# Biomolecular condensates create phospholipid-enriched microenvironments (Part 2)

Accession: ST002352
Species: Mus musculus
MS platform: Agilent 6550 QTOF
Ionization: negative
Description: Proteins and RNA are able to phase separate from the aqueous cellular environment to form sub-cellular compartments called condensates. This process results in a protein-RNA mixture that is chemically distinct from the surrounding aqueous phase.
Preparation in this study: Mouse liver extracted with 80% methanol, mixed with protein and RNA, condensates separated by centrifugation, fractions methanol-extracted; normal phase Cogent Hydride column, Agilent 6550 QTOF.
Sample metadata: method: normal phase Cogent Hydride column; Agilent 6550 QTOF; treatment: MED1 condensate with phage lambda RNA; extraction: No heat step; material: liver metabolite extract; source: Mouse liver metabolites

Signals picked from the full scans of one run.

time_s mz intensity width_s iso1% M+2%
35 340.001 1.5e6 6 22 -
35 346.000 1.3e6 4 15 3
35 660.043 5.8e5 3 27 -
35 688.997 5.4e5 3 28 -
35 343.004 3.6e5 5 - -
35 631.089 2.1e5 4 29 -
35 300.006 1.0e5 7 - -
35 103.920 1.0e5 4 - -
35 687.004 7.5e4 3 - -
36 417.073 1.2e6 14 23 4
36 267.015 9.5e5 5 12 -
36 253.000 9.3e5 6 11 -
36 317.046 8.8e5 7 10 -
36 252.015 8.5e5 7 - -
36 435.083 2.3e5 13 26 -
36 326.031 2.1e5 8 22 -
36 449.099 2.1e5 15 24 -
36 359.990 1.9e5 6 - -
36 223.025 1.5e5 5 - -
36 165.020 1.5e5 13 - -
36 607.131 1.4e5 8 24 -
36 125.996 1.4e5 5 - -
36 104.002 1.1e5 5 - -
36 234.005 1.1e5 8 - -
36 285.991 9.7e4 11 - -
36 433.068 9.4e4 9 - -
36 338.007 8.0e4 9 - -
36 191.020 7.2e4 15 - -
36 335.048 7.0e4 12 - -
36 208.025 6.8e4 7 - -
36 164.035 6.8e4 11 - -
36 209.009 6.5e4 11 - -
36 418.031 6.1e4 10 - -
36 373.083 5.4e4 15 - -
37 59.013 9.8e5 17 - -
37 219.488 5.4e5 14 24 -
37 477.938 1.2e5 8 - -
37 394.987 1.0e5 13 - -
37 350.997 9.8e4 15 - -
37 461.965 9.5e4 6 - -
37 94.981 5.5e4 16 - -
39 145.039 5.5e5 16 4 -
39 194.906 3.5e5 15 - -
39 155.002 1.8e5 17 - -
39 313.065 1.4e5 15 15 -
39 145.540 7.7e4 16 - -
39 555.915 7.5e4 14 - -
40 123.044 1.1e5 16 - -
40 130.993 6.6e4 19 - -
40 138.986 5.6e4 19 - -
41 132.923 6.4e4 17 - -
41 192.990 5.6e4 18 - -
42 391.008 2.3e5 15 27 -
42 94.995 1.3e5 16 - -
42 194.989 6.4e4 19 - -
43 115.921 2.1e5 17 - -
43 117.929 1.3e5 16 - -
43 100.934 9.8e4 15 - -
43 416.088 5.8e4 13 - -
43 173.958 5.7e4 14 - -
43 171.139 5.4e4 14 - -
44 310.903 1.3e6 14 - -
44 116.929 1.1e6 16 - -
44 292.946 7.0e5 15 17 13
44 172.958 5.4e5 16 - -
44 234.923 5.3e5 15 - -
44 255.233 1.6e5 16 21 -
44 283.264 1.6e5 17 19 -
44 293.089 1.4e5 15 - -
44 130.946 1.4e5 17 - -
44 258.921 1.2e5 15 - -
44 162.983 1.1e5 19 - -
44 158.940 1.1e5 18 - -
44 246.940 1.1e5 15 - -
44 431.088 9.8e4 15 27 -
44 174.955 6.6e4 15 - -
44 114.934 5.4e4 16 - -
44 159.066 5.1e4 14 - -
44 227.202 5.0e4 14 - -
45 232.925 4.5e6 15 - -
45 233.925 6.2e5 15 - -
45 370.869 3.8e5 13 26 22
45 294.890 3.0e5 14 - -
45 311.902 2.4e5 14 - -
45 312.901 2.1e5 14 - -
45 144.992 1.7e5 18 - -
45 154.948 1.1e5 16 - -
45 335.902 9.1e4 12 - -
45 352.858 9.0e4 13 28 25
45 334.064 7.8e4 16 - -
45 118.993 7.4e4 19 - -
45 195.906 6.2e4 14 - -
45 235.923 5.8e4 15 - -
45 276.993 5.0e4 18 - -
46 292.892 2.0e6 14 - -
46 336.899 3.9e5 14 24 16
46 293.891 3.7e5 14 - -
46 290.099 1.5e5 16 - -
46 430.835 9.5e4 12 34 28
46 157.124 5.2e4 14 - -
46 34.968 5.0e4 14 - -
47 291.084 6.0e6 16 10 -
47 305.100 1.0e6 14 13 -
47 262.069 7.2e5 14 11 -
47 329.039 2.2e5 15 - -
47 267.081 1.1e5 5 - -
47 213.977 6.1e4 4 - -
47 405.022 6.0e4 14 37 -
47 220.989 5.6e4 20 - -
48 259.083 3.2e5 5 31 -
48 222.094 2.2e5 5 - -
48 236.109 1.8e5 5 - -
48 221.086 1.4e5 5 - -
48 228.011 1.3e5 5 - -
48 261.099 1.2e5 5 - -
48 207.995 1.2e5 5 - -
48 199.998 1.1e5 5 - -
48 229.102 9.5e4 5 - -
48 260.088 8.9e4 4 - -
48 39.004 7.4e4 16 - -
49 248.081 1.1e5 5 - -
49 308.122 8.2e4 4 - -
50 293.177 2.8e5 15 16 -
50 351.221 6.9e4 17 - -
50 335.059 5.9e4 4 - -
51 298.945 1.8e7 8 5 4
51 339.200 3.7e6 6 20 5
51 98.949 2.2e6 6 - -
51 265.149 1.6e6 5 13 5
51 321.044 1.2e6 5 17 -
51 435.958 1.0e6 6 9 9
51 498.931 9.3e5 7 9 5
51 100.946 6.3e5 7 - -
51 465.304 4.5e5 5 31 13
51 489.277 3.2e5 8 30 -
51 212.003 2.9e5 5 - -
51 417.210 2.8e5 6 26 -
51 280.953 2.8e5 9 - -
51 421.227 2.8e5 5 25 -
51 519.278 2.5e5 4 31 -
51 349.003 2.3e5 6 19 -
51 333.008 2.2e5 5 20 -
51 535.273 1.7e5 5 36 -
51 483.314 1.5e5 5 28 -
51 481.299 1.5e5 5 29 -
51 187.007 1.1e5 5 - -
51 172.992 1.1e5 6 - -
51 279.164 1.0e5 5 - -
51 309.173 9.6e4 6 - -
51 307.195 9.2e4 5 - -
51 353.213 9.1e4 6 - -
51 497.294 8.7e4 5 - -
51 201.023 7.9e4 5 - -
51 533.257 7.8e4 4 - -
51 337.203 7.2e4 6 - -
51 323.188 7.2e4 5 - -
51 337.037 7.1e4 5 - -
51 363.017 6.9e4 5 - -
51 537.288 5.8e4 7 - -
51 521.292 5.8e4 5 - -
51 499.308 5.3e4 10 - -
51 403.195 5.1e4 5 - -
51 493.263 4.9e4 5 - -
52 311.169 6.3e6 7 19 4
52 325.185 5.9e6 7 18 4
52 297.154 1.9e6 9 18 -
52 617.275 2.5e5 10 32 -
52 631.290 1.5e5 10 36 -
52 134.895 1.4e5 7 - -
52 188.984 1.2e5 21 - -
52 425.109 1.0e5 6 - -
52 331.191 9.4e4 6 - -
52 562.958 8.1e4 9 - -
52 421.942 7.9e4 7 - -
52 317.176 7.1e4 6 - -
52 574.243 6.5e4 8 32 -
52 439.124 6.4e4 5 - -
52 485.134 6.1e4 10 - -
52 588.259 5.9e4 8 - -
52 480.959 5.9e4 9 - -
52 518.970 5.9e4 8 - -
52 468.973 5.6e4 6 - -
53 603.259 2.4e5 11 34 11
53 411.093 1.1e5 6 31 -
53 660.043 1.0e5 10 30 -
53 589.245 7.5e4 11 - -
53 512.962 5.2e4 10 - -
55 665.391 5.4e4 9 42 -
56 637.359 1.3e5 9 42 17
56 651.375 1.2e5 9 37 16
57 623.344 9.6e4 10 42 16
58 254.982 2.2e5 11 9 6
60 61.988 1.1e6 14 - -
61 248.974 3.6e6 48 2 -
61 207.012 2.1e5 10 11 9
61 110.976 2.1e5 13 - -
62 161.914 1.5e6 6 - -
62 162.914 1.6e5 6 - -
62 180.842 1.6e5 4 - -
62 178.844 1.5e5 4 - -
62 168.990 7.5e4 51 - -
62 159.920 7.2e4 6 - -
62 473.282 6.4e4 13 - -
63 133.992 1.6e6 8 4 4
63 112.986 8.9e5 6 - -
63 485.282 5.7e5 5 33 6
63 171.012 2.1e5 8 - -
63 233.917 2.1e5 4 - -
63 68.996 1.6e5 9 - -
63 545.314 1.3e5 4 - -
63 515.304 1.2e5 4 33 -
63 531.299 1.2e5 4 - -
63 80.965 1.1e5 8 - -
63 268.992 8.8e4 4 - -
63 276.994 5.2e4 43 - -
64 426.082 1.3e5 10 18 -
64 482.294 5.2e4 4 - -
65 158.940 9.7e4 22 - -
65 248.081 5.4e4 6 - -
66 116.929 1.9e5 23 - -
66 496.274 1.4e5 12 29 -
66 391.008 1.1e5 12 30 14
66 324.005 5.3e4 5 - -
67 377.197 1.3e5 8 23 -
67 393.192 5.4e4 12 - -
67 189.003 5.3e4 12 - -
68 512.269 5.3e5 9 32 9
68 170.997 1.0e5 12 - -
69 361.202 2.0e5 6 23 -
69 215.024 7.9e4 13 - -
70 865.502 2.3e5 7 56 25
71 153.869 6.6e4 20 - -
73 191.020 1.7e5 17 10 -
73 817.502 7.1e4 8 51 -
73 273.008 6.6e4 13 24 -
73 819.515 6.1e4 7 50 29
74 130.957 9.5e4 35 - -
74 129.019 9.4e4 17 - -
74 790.379 5.6e4 6 39 -
75 498.290 2.1e6 10 27 7
75 134.895 1.4e6 34 - -
75 136.892 4.7e5 35 - -
75 135.895 1.6e5 36 - -
75 132.901 6.6e4 36 - -
76 137.892 5.5e4 35 - -
77 903.334 1.7e5 9 54 44
77 686.269 1.4e5 6 33 41
77 714.301 8.2e4 5 31 38
77 636.277 5.0e4 5 - -
78 946.349 3.9e5 7 56 18
78 658.238 1.1e5 6 28 43
78 818.489 9.9e4 6 - -
78 130.944 5.2e4 9 - -
79 919.331 2.4e6 7 55 46
79 801.985 1.1e5 5 - -
79 774.967 1.1e5 5 - -
80 671.267 1.6e5 7 35 37
81 479.224 6.6e4 5 - -
82 300.039 9.3e4 22 - -
82 259.010 6.3e4 31 - -
83 613.460 1.0e5 4 - -
84 561.489 3.9e5 4 39 -
84 563.503 1.8e5 4 37 -
84 557.457 1.7e5 4 43 -
84 559.473 1.4e5 4 - -
84 519.252 9.3e4 6 33 36
84 555.442 8.2e4 4 - -
84 337.143 6.0e4 5 - -
84 597.462 5.3e4 5 - -
84 419.230 5.1e4 5 - -
85 319.241 7.2e5 4 20 32
85 363.210 6.0e5 4 23 36
85 283.265 5.5e5 4 19 -
85 317.225 2.9e5 5 19 -
85 339.207 1.8e5 4 22 -
85 281.249 1.6e5 3 - -
85 327.234 1.6e5 4 - -
85 207.140 5.0e4 5 - -
86 34.968 9.3e5 6 - -
86 255.234 7.2e5 4 16 -
86 36.965 4.1e5 6 - -
86 291.210 4.0e5 3 16 -
86 315.210 2.0e5 4 - -
86 337.194 1.1e5 4 - -
86 279.233 8.9e4 4 - -
87 410.223 1.6e6 6 24 31
87 437.245 3.2e5 6 27 27
87 389.247 2.6e5 5 27 -
87 391.258 1.8e5 6 22 -
87 393.276 1.6e5 6 23 32
87 413.234 1.3e5 6 - -
87 333.220 1.1e5 5 - -
87 165.979 6.5e4 6 - -
88 335.235 1.9e5 4 - -
88 372.304 1.7e5 6 27 37
88 299.260 1.2e5 4 - -
88 242.177 9.8e4 5 - -
88 337.234 6.8e4 4 - -
88 297.244 5.5e4 4 - -
88 271.228 5.2e4 4 - -
89 293.177 4.5e5 4 20 -
89 329.153 1.4e5 4 - -
89 121.030 7.5e4 5 - -
89 236.106 5.9e4 4 - -
89 545.187 5.5e4 6 - -
89 331.151 5.0e4 5 - -
90 483.312 1.6e5 4 33 -
90 605.405 1.5e5 4 38 -
90 505.274 6.7e4 8 32 -
91 514.284 4.3e5 5 29 8
91 503.265 1.6e5 4 29 -
91 421.154 1.6e5 6 26 39
91 479.265 8.0e4 5 - -
91 485.324 5.9e4 6 - -
91 623.412 5.5e4 8 - -
92 455.265 1.3e5 5 - -
92 477.249 8.6e4 5 - -
93 429.249 7.1e4 4 - -
94 471.330 9.5e4 4 - -
95 621.401 3.3e5 4 38 -
96 183.067 7.9e4 8 - -
96 607.385 7.3e4 5 - -
96 345.208 6.2e4 3 - -
97 315.042 1.5e6 21 - -
97 343.996 1.2e6 23 - -
97 210.932 1.9e5 15 - -
97 108.902 5.7e4 22 - -
98 186.967 7.5e5 5 5 43
98 208.935 4.9e5 15 - -
98 453.132 1.3e5 5 26 37
98 209.935 5.5e4 15 - -
99 158.939 7.6e4 8 - -
99 579.389 5.9e4 5 32 -
100 629.333 2.2e5 4 40 -
100 241.012 2.0e5 6 - -
100 243.007 7.0e4 25 - -
100 577.374 5.2e4 7 36 -
100 330.919 5.0e4 5 - -
102 498.290 1.2e6 5 29 9
102 631.348 2.7e5 4 40 -
102 80.965 2.4e5 9 - -
102 110.976 1.2e5 13 - -
102 457.273 8.3e4 3 - -
103 514.285 1.3e7 4 30 8
103 747.519 1.0e6 4 43 11
103 773.534 9.6e5 4 45 13
103 512.269 7.6e5 4 30 -
103 745.503 4.4e5 4 42 -
103 719.487 3.8e5 4 41 11
103 124.992 3.4e5 6 - -
103 885.549 3.3e5 5 54 18
103 555.273 2.7e5 4 33 -
103 163.018 2.1e5 6 - -
103 619.289 2.1e5 4 - -
103 166.018 1.7e5 5 - -
103 152.003 1.6e5 6 - -
103 530.279 1.2e5 4 - -
103 136.007 1.1e5 6 - -
103 509.289 1.0e5 4 - -
103 531.277 9.1e4 4 - -
103 507.273 8.8e4 3 - -
103 733.502 8.5e4 4 - -
103 447.134 8.5e4 4 - -
103 857.517 7.7e4 5 52 -
103 759.518 7.2e4 4 49 -
103 196.029 6.2e4 5 - -
103 571.165 5.7e4 4 - -
103 261.027 5.7e4 11 - -
103 883.533 5.3e4 5 51 -
104 305.100 8.6e5 163 12 2
104 497.168 8.2e5 5 28 12
104 248.081 5.2e5 4 33 -
104 220.988 2.2e5 5 - -
104 483.151 1.8e5 5 26 -
104 170.991 1.6e5 5 - -
104 238.979 1.5e5 3 - -
104 241.073 1.3e5 4 - -
104 290.100 1.3e5 205 - -
104 252.998 9.1e4 33 - -
104 270.985 8.9e4 6 - -
104 302.993 7.2e4 3 - -
104 511.183 7.1e4 5 - -
104 202.998 5.7e4 6 - -
104 255.088 5.1e4 3 - -
104 285.001 5.0e4 13 - -
105 262.069 6.3e5 66 11 -
105 188.982 3.8e5 4 - -
105 806.374 1.8e5 10 40 15
105 138.985 1.7e5 5 - -
106 255.233 2.8e5 11 17 -
106 142.999 2.6e5 22 - -
106 153.869 2.2e5 8 - -
106 283.264 1.6e5 12 19 -
106 155.866 1.5e5 10 - -
106 208.986 1.3e5 22 - -
106 374.049 5.7e4 8 - -
107 226.997 5.1e6 21 6 33
107 173.009 2.7e5 23 9 -
107 403.066 2.5e5 8 13 7
107 99.009 1.2e5 23 - -
